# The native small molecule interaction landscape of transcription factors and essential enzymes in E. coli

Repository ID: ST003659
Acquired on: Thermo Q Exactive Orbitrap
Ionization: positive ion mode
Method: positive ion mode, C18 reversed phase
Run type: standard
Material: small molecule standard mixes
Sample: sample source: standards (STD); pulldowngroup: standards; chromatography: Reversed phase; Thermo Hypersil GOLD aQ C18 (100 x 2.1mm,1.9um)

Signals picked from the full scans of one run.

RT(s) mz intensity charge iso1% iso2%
88 209.074 2.6e4 - - -
89 264.995 7.8e4 - - -
89 369.067 5.1e4 - - -
89 262.983 4.6e4 - - -
89 218.995 4.3e4 - - -
89 334.915 3.1e4 - - -
89 435.812 2.9e4 - - -
89 313.132 2.4e4 - - -
90 195.026 2.3e4 - - -
91 285.863 6.9e4 - - -
91 158.954 2.2e4 - - -
92 203.881 4.1e4 - - -
92 328.133 3.8e4 - - -
92 334.855 2.5e4 - - -
92 494.718 2.2e4 - - -
92 170.097 2.0e4 - - -
93 257.888 2.6e4 - - -
93 468.817 2.1e4 - - -
94 282.913 4.0e4 - - -
94 229.449 2.5e4 - - -
94 204.016 2.2e4 - - -
94 352.875 2.2e4 - - -
94 371.228 2.0e4 - - -
95 260.064 6.0e4 - - -
95 327.874 1.6e4 - - -
96 224.899 2.7e4 - - -
96 422.017 2.6e4 - - -
96 307.914 2.2e4 - - -
96 304.906 1.8e4 - - -
96 257.905 1.8e4 - - -
96 315.913 1.7e4 - - -
97 215.902 3.3e4 - - -
97 384.846 3.0e4 - - -
97 266.878 2.5e4 - - -
97 294.884 2.3e4 - - -
97 310.908 2.2e4 - - -
97 316.845 1.9e4 - - -
99 380.063 8.1e4 - - -
99 306.869 4.7e4 - - -
99 502.846 4.2e4 - - -
99 531.799 4.0e4 - - -
99 311.167 3.6e4 - - -
99 386.821 2.9e4 - - -
99 556.735 2.1e4 - - -
99 414.781 1.9e4 - - -
100 178.893 2.2e4 - - -
100 502.755 2.1e4 - - -
101 213.886 3.7e4 - - -
101 459.191 2.6e4 - - -
102 254.889 1.8e5 - - -
102 226.098 2.8e4 - - -
102 177.993 2.0e4 - - -
102 293.934 1.9e4 - - -
102 387.816 1.9e4 - - -
103 327.863 1.4e5 - - -
103 380.829 2.6e4 - - -
103 303.905 2.2e4 - - -
103 305.916 1.8e4 - - -
104 316.855 2.4e4 - - -
104 248.928 2.0e4 - - -
105 320.831 2.0e4 - - -
106 222.980 2.0e5 - - -
106 368.912 6.5e4 - - -
106 250.934 2.6e4 - - -
106 227.201 1.8e4 - - -
107 416.185 3.1e4 - - -
107 342.917 1.5e4 - - -
108 209.891 2.9e4 - - -
108 273.855 1.9e4 - - -
109 213.185 1.7e4 - - -
111 283.885 1.1e5 - - -
111 195.896 1.7e4 - - -
111 176.973 1.6e4 - - -
111 380.882 1.5e4 - - -
113 356.164 1.9e5 - - -
113 367.122 1.6e5 - - -
113 299.879 2.3e4 - - -
113 177.993 2.0e4 - - -
113 157.018 1.9e4 - - -
114 272.855 3.0e5 - - -
114 294.904 2.8e4 - - -
114 212.870 1.8e4 - - -
114 193.016 1.7e4 - - -
114 326.892 1.6e4 - - -
114 153.034 1.6e4 - - -
114 151.035 1.5e4 - - -
115 188.925 2.9e4 - - -
115 276.842 1.8e4 - - -
116 254.139 3.3e4 - - -
116 297.006 1.8e4 - - -
117 284.075 1.3e5 - - -
117 252.893 3.2e4 - - -
117 227.176 2.1e4 - - -
117 285.881 1.7e4 - - -
117 214.894 1.7e4 - - -
118 350.820 3.2e4 - - -
119 224.165 9.7e4 - - -
119 441.298 5.5e4 1 29 -
119 270.859 4.1e4 - - -
119 322.952 2.4e4 - - -
120 222.000 3.0e4 - - -
120 413.267 2.4e4 - - -
120 288.925 2.1e4 - - -
120 309.936 2.1e4 - - -
120 368.903 1.8e4 - - -
121 178.964 2.8e5 - - -
123 287.025 4.2e5 - - -
123 327.083 4.0e5 1 16 -
123 255.077 1.9e5 - - -
123 273.088 1.5e5 - - -
123 266.095 9.2e4 - - -
123 338.966 4.5e4 - - -
124 503.139 4.1e5 - - -
124 156.011 1.6e5 - - -
124 248.062 1.2e5 - - -
124 427.008 1.2e5 - - -
124 380.012 1.0e5 - - -
124 494.924 9.9e4 - - -
124 454.979 9.2e4 - - -
124 341.074 9.0e4 - - -
124 346.998 8.1e4 - - -
124 327.060 7.1e4 - - -
124 559.053 7.0e4 - - -
124 389.997 6.1e4 - - -
124 416.979 3.6e4 - - -
125 363.047 1.4e5 - - -
125 462.972 1.2e5 - - -
125 321.075 6.5e4 - - -
125 333.092 6.3e4 - - -
125 232.026 6.1e4 - - -
125 216.011 5.7e4 - - -
125 418.962 5.3e4 - - -
125 407.011 4.9e4 - - -
125 259.037 4.2e4 - - -
125 178.872 3.1e4 - - -
126 397.051 4.2e5 1 18 -
126 273.032 4.0e5 - - -
126 248.092 3.6e5 - - -
126 321.102 3.3e5 - - -
126 261.032 3.0e5 - - -
126 355.014 3.0e5 1 14 33
126 173.961 2.6e5 - - -
126 453.017 2.5e5 1 23 -
126 247.108 2.2e5 - - -
126 274.040 2.1e5 - - -
126 385.064 2.0e5 - - -
126 316.050 2.0e5 - - -
126 425.022 1.8e5 - - -
126 287.100 1.5e5 - - -
126 279.043 1.5e5 - - -
126 583.148 1.5e5 - - -
126 353.061 1.3e5 - - -
126 454.939 1.3e5 - - -
126 259.075 1.3e5 - - -
126 305.042 1.2e5 - - -
126 344.163 1.1e5 - - -
126 349.071 9.6e4 - - -
126 495.986 9.3e4 - - -
126 230.026 8.9e4 - - -
126 292.078 8.6e4 - - -
126 208.005 8.6e4 - - -
126 364.035 8.1e4 - - -
126 313.299 8.0e4 - - -
126 317.042 7.5e4 - - -
126 212.040 7.2e4 - - -
126 273.053 7.1e4 - - -
126 436.972 6.6e4 - - -
126 232.042 6.3e4 - - -
126 448.996 6.3e4 - - -
126 218.990 6.0e4 - - -
126 296.844 5.9e4 - - -
126 378.052 5.7e4 - - -
126 248.036 5.6e4 - - -
126 189.995 5.3e4 - - -
126 236.000 5.2e4 - - -
126 323.032 5.2e4 - - -
126 348.061 5.1e4 - - -
126 477.976 5.0e4 - - -
126 291.063 4.7e4 - - -
126 266.115 4.6e4 - - -
126 271.126 4.3e4 - - -
126 227.995 3.9e4 - - -
126 304.905 3.5e4 - - -
126 263.095 3.2e4 - - -
126 178.922 3.0e4 - - -
127 213.048 2.9e5 1 15 -
127 169.075 8.3e4 - - -
127 170.990 5.5e4 - - -
127 174.961 3.3e4 - - -
127 302.889 3.1e4 - - -
127 231.031 2.9e4 - - -
127 157.686 2.7e4 - - -
127 230.868 2.1e4 - - -
128 157.078 2.8e5 2 21 -
128 198.024 2.3e5 1 13 -
128 282.106 1.3e5 - - -
128 158.748 1.2e5 - - -
128 230.075 6.8e4 - - -
128 229.066 4.7e4 - - -
128 219.949 3.9e4 - - -
